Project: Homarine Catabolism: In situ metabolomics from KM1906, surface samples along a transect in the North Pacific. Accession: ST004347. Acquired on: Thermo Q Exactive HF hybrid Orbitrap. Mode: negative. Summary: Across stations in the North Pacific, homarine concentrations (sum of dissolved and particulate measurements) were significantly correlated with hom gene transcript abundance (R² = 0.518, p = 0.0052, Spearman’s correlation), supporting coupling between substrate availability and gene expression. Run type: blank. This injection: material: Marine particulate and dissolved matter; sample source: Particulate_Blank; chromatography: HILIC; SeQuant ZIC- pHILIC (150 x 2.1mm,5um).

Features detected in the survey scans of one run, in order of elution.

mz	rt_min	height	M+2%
694.999	10.94	9.6e4	-
677.998	10.94	9.4e4	-
749.001	10.94	9.4e4	-
514.661	10.94	8.0e4	-
589.326	10.94	7.7e4	-
659.664	10.94	7.7e4	-
178.949	10.94	5.6e4	-
519.321	10.94	5.1e4	-
809.505	10.94	5.0e4	-
233.924	10.94	5.0e4	-
695.333	10.95	4.5e5	-
461.991	10.95	2.8e5	-
460.993	10.95	2.5e5	-
498.990	10.95	2.5e5	-
730.003	10.95	2.4e5	-
327.486	10.95	2.3e5	-
659.332	10.95	2.3e5	-
622.997	10.95	2.1e5	-
659.998	10.95	2.1e5	-
488.493	10.95	2.0e5	-
692.670	10.95	1.7e5	-
445.322	10.95	1.7e5	-
657.334	10.95	1.7e5	-
642.995	10.95	1.6e5	-
568.995	10.95	1.5e5	-
514.994	10.95	1.4e5	-
428.319	10.95	1.3e5	-
675.668	10.95	1.3e5	-
697.996	10.95	1.2e5	-
599.491	10.95	1.2e5	-
692.004	10.95	1.2e5	-
462.324	10.95	1.0e5	-
413.980	10.95	9.0e4	-
406.990	10.95	8.7e4	-
482.654	10.95	8.4e4	-
835.675	10.95	8.2e4	-
662.660	10.95	7.7e4	-
535.658	10.95	7.5e4	-
479.326	10.95	7.4e4	-
483.320	10.95	7.3e4	-
287.912	10.95	6.7e4	-
733.996	10.95	6.3e4	-
465.652	10.95	5.0e4	-
679.995	10.95	5.0e4	-
286.912	10.97	4.1e5	-
489.491	10.97	2.5e5	-
641.664	10.97	1.8e5	-
516.658	10.97	1.8e5	-
353.987	10.97	1.8e5	-
497.660	10.97	1.7e5	-
252.973	10.97	1.5e5	-
551.994	10.97	1.3e5	-
385.482	10.97	1.3e5	-
501.653	10.97	1.1e5	-
364.889	10.97	1.1e5	-
606.994	10.97	1.0e5	-
500.987	10.97	1.0e5	-
463.655	10.97	9.6e4	-
518.655	10.97	8.2e4	-
608.324	10.97	7.8e4	-
274.483	10.97	7.5e4	-
129.271	10.97	5.9e4	-
87.008	10.97	5.1e4	-
409.986	10.98	4.3e5	-
106.922	10.98	4.1e5	-
357.981	10.98	3.9e5	-
407.989	10.98	3.7e5	-
91.966	10.98	3.2e5	-
232.924	10.98	3.1e5	-
517.990	10.98	2.9e5	-
696.664	10.98	2.9e5	29
463.988	10.98	2.8e5	-
127.942	10.98	2.7e5	-
677.000	10.98	2.6e5	-
839.004	10.98	2.5e5	-
199.970	10.98	2.5e5	-
437.486	10.98	2.4e5	-
498.325	10.98	2.3e5	-
288.909	10.98	2.2e5	-
305.977	10.98	2.1e5	-
381.487	10.98	2.0e5	-
444.656	10.98	2.0e5	-
660.664	10.98	1.9e5	-
569.994	10.98	1.9e5	-
676.334	10.98	1.7e5	-
551.328	10.98	1.5e5	-
513.995	10.98	1.5e5	-
803.336	10.98	1.5e5	-
835.010	10.98	1.5e5	-
426.987	10.98	1.5e5	-
480.656	10.98	1.5e5	-
445.988	10.98	1.3e5	-
481.988	10.98	1.2e5	-
804.001	10.98	1.2e5	-
786.998	10.98	1.2e5	-
819.007	10.98	1.2e5	-
146.966	10.98	1.1e5	-
836.506	10.98	1.1e5	-
639.001	10.98	1.0e5	-
782.338	10.98	1.0e5	-
300.984	10.98	9.9e4	-
624.661	10.98	9.6e4	-
277.478	10.98	8.7e4	-
459.994	10.98	8.4e4	-
839.668	10.98	8.2e4	-
604.331	10.98	7.7e4	-
758.501	10.98	7.5e4	-
872.674	10.98	6.3e4	-
732.998	10.98	6.2e4	-
805.333	10.98	6.1e4	-
310.902	10.98	6.1e4	-
447.319	10.98	6.1e4	-
246.982	11.00	3.9e5	-
695.999	11.00	3.7e5	-
464.986	11.00	3.6e5	-
515.993	11.00	3.2e5	-
331.480	11.00	2.8e5	-
382.486	11.00	2.8e5	-
490.490	11.00	2.8e5	-
500.322	11.00	2.3e5	-
783.006	11.00	2.2e5	110
697.330	11.00	2.2e5	-
640.333	11.00	1.9e5	-
658.666	11.00	1.9e5	-
499.656	11.00	1.9e5	-
639.666	11.00	1.8e5	-
605.662	11.00	1.7e5	-
598.493	11.00	1.7e5	-
661.328	11.00	1.5e5	-
553.325	11.00	1.4e5	-
427.654	11.00	1.4e5	-
781.007	11.00	1.3e5	-
380.489	11.00	1.2e5	-
275.481	11.00	1.2e5	-
728.005	11.00	1.2e5	-
764.672	11.00	1.1e5	-
643.661	11.00	1.0e5	-
586.663	11.00	9.7e4	-
603.665	11.00	8.9e4	-
326.487	11.00	8.7e4	-
433.492	11.00	8.5e4	-
600.490	11.00	7.7e4	-
585.997	11.00	7.6e4	-
549.998	11.00	7.4e4	-
641.996	11.00	7.4e4	-
458.996	11.00	7.1e4	-
554.656	11.00	6.8e4	-
747.669	11.00	6.4e4	-
804.667	11.00	6.3e4	-
642.330	11.01	2.2e5	-
675.003	11.01	1.6e5	-
552.659	11.01	1.3e5	-
479.992	11.01	1.1e5	-
352.989	11.01	1.1e5	-
386.480	11.01	9.1e4	-
818.341	11.01	8.7e4	-
626.991	11.01	7.6e4	-
621.332	11.01	5.9e4	-
150.860	11.02	1.6e5	-
834.678	11.02	1.3e5	-
405.992	11.02	1.1e5	-
487.494	11.02	1.0e5	-
572.990	11.02	7.7e4	-
412.982	11.02	6.6e4	-
128.864	11.02	6.5e4	-
130.860	11.04	7.4e4	-
130.995	11.05	2.8e5	-
182.002	11.05	1.2e5	-
235.005	11.05	1.0e5	-
237.002	11.05	9.4e4	-
290.006	11.05	6.5e4	-
130.501	11.05	6.4e4	-
183.999	11.07	1.1e5	-
349.996	11.07	1.0e5	-
128.513	11.08	6.7e4	-
131.277	11.08	6.7e4	-
204.825	11.10	6.5e4	-
155.058	11.11	2.9e5	-
128.031	11.11	2.1e5	-
159.905	11.11	2.1e5	-
116.917	11.11	9.4e4	-
124.006	11.11	8.0e4	-
112.984	11.11	5.6e4	-
123.968	11.11	5.0e4	-
190.876	11.13	4.4e5	-
214.859	11.13	3.8e5	-
212.862	11.13	3.4e5	-
184.893	11.13	2.9e5	-
186.891	11.13	2.6e5	-
210.840	11.13	2.2e5	-
216.856	11.13	2.1e5	-
205.849	11.13	1.8e5	-
240.789	11.13	1.7e5	-
169.917	11.13	1.7e5	-
134.894	11.14	4.2e5	-
93.960	11.14	3.8e5	-
159.844	11.14	2.0e5	-
136.891	11.14	1.5e5	-
195.811	11.14	1.2e5	-
74.960	11.14	9.4e4	-
